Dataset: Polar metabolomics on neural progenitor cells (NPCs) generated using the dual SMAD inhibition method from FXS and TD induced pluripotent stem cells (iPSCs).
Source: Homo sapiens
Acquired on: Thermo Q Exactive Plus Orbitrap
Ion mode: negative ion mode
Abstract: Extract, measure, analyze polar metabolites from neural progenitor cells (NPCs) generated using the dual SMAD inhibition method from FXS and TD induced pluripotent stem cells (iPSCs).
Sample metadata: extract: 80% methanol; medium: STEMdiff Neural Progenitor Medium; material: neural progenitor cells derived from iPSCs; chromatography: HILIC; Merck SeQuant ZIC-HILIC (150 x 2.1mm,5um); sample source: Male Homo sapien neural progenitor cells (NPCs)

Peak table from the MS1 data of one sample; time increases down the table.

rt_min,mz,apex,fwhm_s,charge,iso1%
5.91,139.061,3.2e5,14,-,-
5.91,125.071,3.2e5,16,-,-
5.91,104.034,3.1e5,14,-,-
5.91,121.003,2.9e5,9,-,-
5.91,127.014,2.8e5,6,-,-
5.91,182.056,2.8e5,24,-,-
5.91,107.060,2.7e5,14,-,-
5.91,96.044,2.7e5,18,-,-
5.91,112.003,2.6e5,6,-,-
5.91,72.992,2.6e5,9,-,-
5.91,164.057,2.5e5,16,-,-
5.91,154.025,2.5e5,7,-,-
5.91,119.048,2.5e5,4,-,-
5.91,139.014,2.5e5,23,-,-
5.91,194.056,2.3e5,10,-,-
5.91,106.043,2.2e5,6,-,-
5.91,73.015,2.2e5,17,-,-
5.91,122.054,2.1e5,24,-,-
5.91,192.088,2.0e5,21,-,-
5.91,259.095,2.0e5,18,-,-
5.91,101.034,1.9e5,14,-,-
5.91,181.072,1.8e5,11,-,-
5.91,179.093,1.8e5,17,-,-
5.91,163.050,1.8e5,10,-,-
5.91,174.086,1.6e5,7,-,-
5.91,199.081,1.5e5,21,-,-
5.91,182.963,1.5e5,29,-,-
5.91,141.020,1.4e5,9,-,-
5.91,260.115,1.3e5,7,-,-
5.94,406.127,4.3e5,12,1,16
5.94,84.044,4.1e5,21,-,-
5.94,157.086,1.4e5,23,-,-
5.96,124.990,1.0e6,14,-,-
5.96,168.027,2.5e5,14,-,-
5.96,143.070,1.4e5,9,-,-
5.98,299.066,2.9e5,27,-,-
5.98,119.034,2.7e5,20,-,-
5.98,186.041,2.0e5,7,-,-
5.98,189.089,1.6e5,6,-,-
5.98,315.081,1.6e5,10,-,-
6.01,115.002,1.3e5,23,-,-
6.03,76.969,1.1e6,26,-,-
6.03,203.067,3.6e5,16,-,-
6.03,320.011,1.9e5,14,-,-
6.05,170.996,3.1e5,31,-,-
6.05,365.038,1.4e5,27,-,-
6.10,140.985,2.5e5,29,-,-
6.10,106.036,2.1e5,51,-,-
6.10,161.008,1.9e5,16,-,-
6.10,279.164,1.6e5,74,-,-
6.13,130.050,1.4e5,14,-,-
6.15,108.995,1.3e6,11,-,-
6.15,311.169,2.3e5,84,-,-
6.15,283.013,1.4e5,13,-,-
6.15,173.957,1.4e5,19,-,-
6.17,301.024,3.6e5,10,1,14
6.17,243.063,1.3e5,19,-,-
6.20,76.969,1.1e6,23,-,-
6.22,103.998,1.7e5,36,-,-
6.27,258.921,3.4e5,71,-,-
6.27,169.097,2.2e5,27,-,-
6.27,83.032,1.4e5,6,-,-
6.29,298.914,1.8e5,44,-,-
6.34,135.030,1.2e6,6,-,-
6.34,138.030,1.2e6,10,-,-
6.34,166.061,1.2e6,10,-,-
6.34,214.073,1.2e6,9,-,-
6.34,213.089,1.2e6,13,-,-
6.34,135.055,1.2e6,10,-,-
6.34,161.082,1.2e6,9,-,-
6.34,200.093,1.1e6,9,-,-
6.34,120.019,1.1e6,9,-,-
6.34,96.008,1.1e6,10,-,-
6.34,117.019,1.1e6,6,-,-
6.34,185.082,1.1e6,10,-,-
6.34,191.057,1.1e6,9,-,-
6.34,225.089,1.0e6,4,-,-
6.34,188.057,1.0e6,9,-,-
6.34,183.067,1.0e6,9,-,-
6.34,160.062,1.0e6,6,-,-
6.34,139.050,9.7e5,10,-,-
6.34,174.066,9.5e5,10,-,-
6.34,178.061,9.5e5,10,-,-
6.34,228.089,9.3e5,4,-,-
6.34,140.045,9.2e5,6,-,-
6.34,212.094,8.9e5,10,-,-
6.34,205.072,8.9e5,10,-,-
6.34,164.082,8.8e5,10,-,-
6.34,115.014,8.6e5,6,-,-
6.34,204.088,8.5e5,10,-,-
6.34,196.062,8.5e5,10,-,-
6.34,179.057,8.1e5,9,-,-
6.34,174.078,8.1e5,10,-,-
6.34,137.046,7.6e5,6,-,-
6.34,159.030,7.6e5,10,-,-
6.34,151.061,7.6e5,9,-,-
6.34,151.050,7.5e5,10,-,-
6.34,200.057,7.4e5,10,-,-
6.34,162.077,7.4e5,10,-,-
6.34,169.051,7.3e5,9,-,-
6.34,193.072,7.3e5,9,-,-
6.34,176.046,7.1e5,10,-,-
6.34,156.056,7.0e5,10,-,-
6.34,230.104,7.0e5,4,-,-
6.34,155.035,6.8e5,10,-,-
6.34,135.019,6.8e5,6,-,-
6.34,176.057,6.7e5,6,-,-
6.34,158.071,6.7e5,10,-,-
6.34,97.003,6.7e5,6,-,-
6.34,98.035,6.6e5,9,-,-
6.34,243.100,6.6e5,4,-,-
6.34,176.082,6.4e5,10,-,-
6.34,76.003,6.4e5,10,-,-
6.34,199.062,6.4e5,9,-,-
6.34,110.023,6.3e5,10,-,-
6.34,229.084,6.2e5,4,-,-
6.34,199.073,6.1e5,10,-,-
6.34,158.035,6.1e5,10,-,-
6.34,177.041,6.0e5,10,-,-
6.34,203.057,5.9e5,10,-,-
6.34,239.105,5.8e5,4,-,-
6.34,142.040,5.7e5,10,-,-
6.34,118.003,5.6e5,4,-,-
6.34,241.084,5.6e5,4,-,-
6.34,226.073,5.6e5,4,-,-
6.34,185.046,5.5e5,10,-,-
6.34,255.100,5.5e5,4,-,-
6.34,172.051,5.5e5,6,-,-
6.34,232.084,5.4e5,4,-,-
6.34,218.068,5.4e5,10,-,-
6.34,153.030,5.4e5,6,-,-
6.34,143.035,5.3e5,10,-,-
6.34,123.030,5.3e5,6,-,-
6.34,165.041,5.3e5,6,-,-
6.34,188.093,5.3e5,9,-,-
6.34,109.003,5.3e5,6,-,-
6.34,94.040,5.2e5,6,-,-
6.34,207.088,5.0e5,4,-,-
6.34,182.046,4.9e5,10,-,-
6.34,240.089,4.9e5,4,-,-
6.34,242.105,4.8e5,4,-,-
6.34,218.104,4.8e5,6,-,-
6.34,117.045,4.8e5,10,-,-
6.34,149.035,4.8e5,10,-,-
6.34,170.046,4.7e5,10,-,-
6.34,155.045,4.7e5,6,-,-
6.34,206.068,4.6e5,6,-,-
6.34,84.019,4.6e5,10,-,-
6.34,217.073,4.6e5,10,-,-
6.34,230.068,4.5e5,4,-,-
6.34,124.014,4.4e5,6,-,-
6.34,154.061,4.4e5,13,-,-
6.34,227.105,4.4e5,4,-,-
6.34,223.073,4.3e5,4,1,3
6.34,119.035,4.3e5,6,-,-
6.34,190.061,4.2e5,10,-,-
6.34,219.088,4.1e5,10,-,-
6.34,251.105,4.0e5,4,-,-
6.34,182.056,4.0e5,4,-,-
6.34,167.057,3.9e5,10,-,-
6.34,180.041,3.9e5,9,-,-
6.34,192.077,3.9e5,6,-,-
6.34,126.030,3.9e5,9,-,-
6.34,215.068,3.8e5,4,-,-
6.34,244.084,3.8e5,4,-,-
6.34,220.084,3.8e5,4,-,-
6.34,267.100,3.7e5,4,-,-
6.34,252.100,3.6e5,7,-,-
6.34,76.987,3.6e5,11,-,-
6.34,257.116,3.6e5,4,-,-
6.34,253.084,3.5e5,5,-,-
6.34,174.041,3.5e5,9,-,-
6.34,212.057,3.4e5,13,-,-
6.34,137.071,3.4e5,9,-,-
6.34,246.100,3.3e5,4,-,-
6.34,178.072,3.3e5,9,-,-
6.34,72.992,3.3e5,20,-,-
6.34,216.052,3.2e5,9,-,-
6.34,269.116,3.2e5,4,-,-
6.34,149.082,3.2e5,10,-,-
6.34,139.014,3.1e5,6,-,-
6.34,93.044,3.1e5,10,-,-
6.34,168.077,3.0e5,14,-,-
6.34,170.071,3.0e5,4,-,-
6.34,271.095,2.9e5,4,-,-
6.34,151.070,2.9e5,10,-,-
6.34,139.061,2.9e5,9,-,-
6.34,234.099,2.9e5,6,-,-
6.34,164.057,2.8e5,10,-,-
6.34,227.068,2.8e5,4,-,-
6.34,266.116,2.8e5,4,-,-
6.34,123.066,2.8e5,10,-,-
6.34,282.111,2.8e5,5,-,-
6.34,214.109,2.8e5,9,-,-
6.34,152.082,2.7e5,9,-,-
6.34,151.025,2.7e5,14,-,-
6.34,85.003,2.6e5,9,-,-
6.34,296.127,2.6e5,4,-,-
6.34,268.096,2.6e5,4,-,-
6.34,153.066,2.6e5,11,-,-
6.34,258.100,2.6e5,4,-,-
6.34,215.104,2.6e5,9,-,-
6.34,181.072,2.5e5,4,-,-
6.34,259.095,2.5e5,4,-,-
6.34,215.057,2.5e5,10,-,-
6.34,242.068,2.5e5,4,-,-
6.34,221.068,2.4e5,4,-,-
6.34,264.101,2.4e5,4,-,-
6.34,231.088,2.4e5,4,-,-
6.34,229.073,2.3e5,4,-,-
6.34,253.121,2.3e5,4,-,-
6.34,231.100,2.3e5,4,-,-
6.34,248.079,2.2e5,4,-,-
6.34,124.059,2.2e5,13,-,-
6.34,233.068,2.2e5,4,-,-
6.34,195.067,2.2e5,9,-,-
6.34,112.003,2.2e5,10,-,-
6.34,254.105,2.2e5,3,-,-
6.34,96.019,2.2e5,7,-,-
6.34,72.008,2.2e5,43,-,-
6.34,204.052,2.1e5,9,-,-
6.34,189.089,2.1e5,9,-,-
6.34,250.085,2.1e5,4,-,-
6.34,85.039,2.0e5,13,-,-
6.34,190.081,2.0e5,7,-,-
6.34,294.111,2.0e5,4,-,-
6.34,112.998,2.0e5,9,-,-
6.34,125.054,2.0e5,4,-,-
6.34,256.084,1.9e5,5,-,-
6.34,281.116,1.9e5,9,-,-
6.34,167.045,1.9e5,7,-,-
6.34,223.083,1.9e5,4,-,-
6.34,227.093,1.8e5,4,-,-
6.34,156.041,1.8e5,11,-,-
6.34,82.048,1.8e5,21,-,-
6.34,221.104,1.8e5,4,-,-
6.34,285.111,1.8e5,6,-,-
6.34,245.116,1.8e5,4,-,-
6.34,245.079,1.8e5,5,-,-
6.34,279.100,1.7e5,5,-,-
6.34,256.095,1.7e5,4,-,-
6.34,166.025,1.7e5,10,-,-
6.34,238.085,1.7e5,4,-,-
6.34,252.089,1.7e5,4,-,-
6.34,262.095,1.7e5,4,-,-
6.34,234.063,1.6e5,4,-,-
6.34,201.041,1.6e5,24,-,-
6.34,254.116,1.6e5,9,-,-
6.34,233.079,1.6e5,5,-,-
6.34,244.120,1.5e5,4,-,-
6.34,143.045,1.4e5,11,-,-
6.34,298.106,1.4e5,4,-,-
6.34,276.100,1.4e5,5,-,-
6.34,101.034,1.4e5,21,-,-
6.34,283.131,1.4e5,6,-,-
6.34,255.064,1.3e5,4,-,-
6.34,228.052,1.3e5,4,-,-
6.34,283.095,1.3e5,13,-,-
6.34,232.120,1.3e5,4,-,-
6.34,323.138,1.3e5,4,-,-
6.34,247.095,1.3e5,4,-,-
6.34,142.050,1.3e5,36,-,-
6.34,243.089,1.3e5,6,-,-
6.37,294.994,8.8e5,19,-,-
6.37,372.971,7.0e5,17,-,-
6.37,383.047,1.6e5,11,-,-
6.37,293.998,2.1e5,16,-,-
6.37,390.982,1.8e5,19,-,-
6.39,371.975,2.1e5,15,-,-
6.41,245.079,1.6e5,4,-,-
6.41,206.046,1.3e5,13,-,-
6.44,152.995,3.2e5,17,-,-
6.44,182.963,1.5e5,63,-,-
6.46,117.074,3.0e5,13,-,-
6.46,228.932,1.7e5,30,-,-
6.48,194.939,1.3e5,20,-,-
6.51,122.032,1.4e5,16,-,-
6.53,130.086,1.2e6,37,-,-
6.53,95.979,4.7e5,117,1,14
6.53,157.086,1.9e5,70,-,-
6.60,260.013,1.4e5,9,-,-
6.60,143.070,1.4e5,33,-,-
6.63,251.101,2.9e5,9,-,-
6.63,164.071,1.5e5,18,-,-
6.63,376.119,1.5e5,18,1,19
6.63,103.039,1.4e5,37,-,-
6.63,123.066,1.3e5,14,-,-
6.63,317.099,4.0e5,10,-,-
6.65,254.015,7.6e5,40,1,12
6.65,172.046,2.1e5,14,-,-
6.65,124.039,1.6e5,54,-,-
6.65,135.970,1.6e5,40,-,-
6.65,115.002,1.6e5,18,-,-
6.65,129.029,1.5e5,27,-,-
6.65,113.023,1.3e5,11,-,-
6.67,169.097,1.8e5,54,-,-
6.67,103.998,1.7e5,61,-,-
6.67,236.005,1.5e5,21,-,-
6.68,317.112,1.5e5,11,-,-
6.70,89.013,5.6e5,16,-,-
6.70,99.007,5.4e5,60,-,-
6.70,155.035,4.7e5,10,-,-
6.70,140.985,3.3e5,36,-,-
6.70,224.094,3.0e5,7,-,-
6.70,144.019,2.7e5,10,-,-
6.70,215.068,2.6e5,13,-,-
6.70,212.057,2.6e5,17,-,-
6.70,220.083,2.5e5,3,-,-
6.70,190.061,2.5e5,17,-,-
6.70,107.060,2.1e5,13,-,-
6.70,256.084,2.0e5,4,-,-
6.70,151.070,1.9e5,27,-,-
6.70,214.109,1.8e5,16,-,-
6.70,134.054,1.5e5,17,-,-
6.70,148.070,1.5e5,7,-,-
6.70,179.093,1.5e5,14,-,-
6.70,163.069,1.4e5,9,-,-
6.70,189.089,1.4e5,14,-,-
6.70,309.122,1.3e5,4,-,-
6.70,134.972,1.3e5,21,-,-
6.70,109.003,1.3e5,13,-,-
6.70,123.038,1.3e5,11,-,-
6.72,138.066,8.6e5,30,-,-
6.72,117.020,4.8e5,14,-,-
6.72,182.056,1.6e5,31,-,-
6.72,391.155,1.5e5,14,-,-
6.72,119.035,1.5e5,31,-,-
6.72,185.111,1.4e5,63,-,-
6.72,194.056,1.4e5,21,-,-
6.72,164.057,1.4e5,14,-,-
6.72,197.057,1.3e5,7,-,-
6.74,76.969,1.2e6,58,-,-
6.74,242.041,4.0e5,16,-,-
6.74,354.032,3.7e5,11,-,-
6.74,405.105,2.8e5,10,1,21
6.74,372.094,1.6e5,12,1,12
6.74,187.108,1.5e5,11,-,-
6.74,218.022,1.3e5,9,-,-
6.75,383.123,9.6e5,10,1,20
6.77,308.013,1.5e5,17,-,-
6.77,188.082,1.3e5,11,-,-
6.77,354.083,1.9e5,13,1,18
6.91,170.996,3.1e5,40,-,-
6.93,100.984,4.3e5,91,-,-
6.93,173.957,2.0e5,51,-,-
6.96,90.970,2.2e5,90,-,-
6.96,212.074,1.6e5,64,-,-
6.96,228.932,1.3e5,13,-,-
6.98,76.987,1.8e5,20,-,-
6.98,122.966,1.7e5,76,-,-
7.01,154.946,3.7e5,74,-,-
7.01,106.043,1.5e5,10,-,-
7.01,139.061,1.4e5,23,-,-
7.03,96.976,3.1e5,117,-,-
7.03,268.104,1.7e5,15,-,-
7.03,143.070,1.7e5,23,-,-
7.03,78.958,1.5e5,61,-,-
7.05,348.087,1.3e5,10,1,16
7.05,154.086,1.3e5,6,-,-
7.08,206.103,3.2e5,14,-,-
7.08,209.030,1.6e5,38,-,-
7.08,222.098,1.3e5,10,-,-
7.08,347.026,4.1e5,26,1,16
7.10,367.105,8.0e5,9,1,14
7.10,107.037,2.8e5,6,-,-
7.10,175.024,2.0e5,17,-,-
7.10,366.109,1.9e5,10,-,-
7.12,125.034,1.2e6,17,-,-
7.12,86.023,1.2e6,29,-,-
7.12,138.066,1.1e6,20,-,-
7.12,137.035,8.8e5,7,-,-
7.12,94.003,6.5e5,11,-,-
7.12,115.014,4.7e5,6,-,-
7.12,76.003,4.3e5,6,-,-
7.12,97.003,3.6e5,6,-,-
7.12,135.019,3.6e5,17,-,-
7.12,84.019,3.4e5,6,-,-
7.12,76.987,3.2e5,4,-,-
7.12,136.014,2.6e5,7,-,-
7.12,72.992,2.5e5,36,-,-
7.12,168.040,2.3e5,26,-,-
7.12,192.077,2.1e5,9,-,-
7.12,182.056,2.1e5,14,-,-
7.12,124.014,2.0e5,11,-,-
7.12,74.992,2.0e5,46,-,-
7.12,100.998,2.0e5,4,-,-
7.12,215.068,1.9e5,7,-,-
7.12,160.070,1.9e5,34,-,-
7.12,180.041,1.9e5,26,-,-
7.12,251.105,1.8e5,19,-,-
7.12,206.068,1.8e5,10,-,-
7.12,221.067,1.8e5,5,-,-
7.12,151.070,1.7e5,17,-,-
7.12,119.048,1.7e5,4,-,-
7.12,171.102,1.7e5,81,-,-
7.12,164.057,1.7e5,16,-,-
7.12,139.014,1.7e5,14,-,-
7.12,178.072,1.7e5,20,-,-
7.12,85.003,1.6e5,6,-,-
7.12,215.057,1.6e5,17,-,-
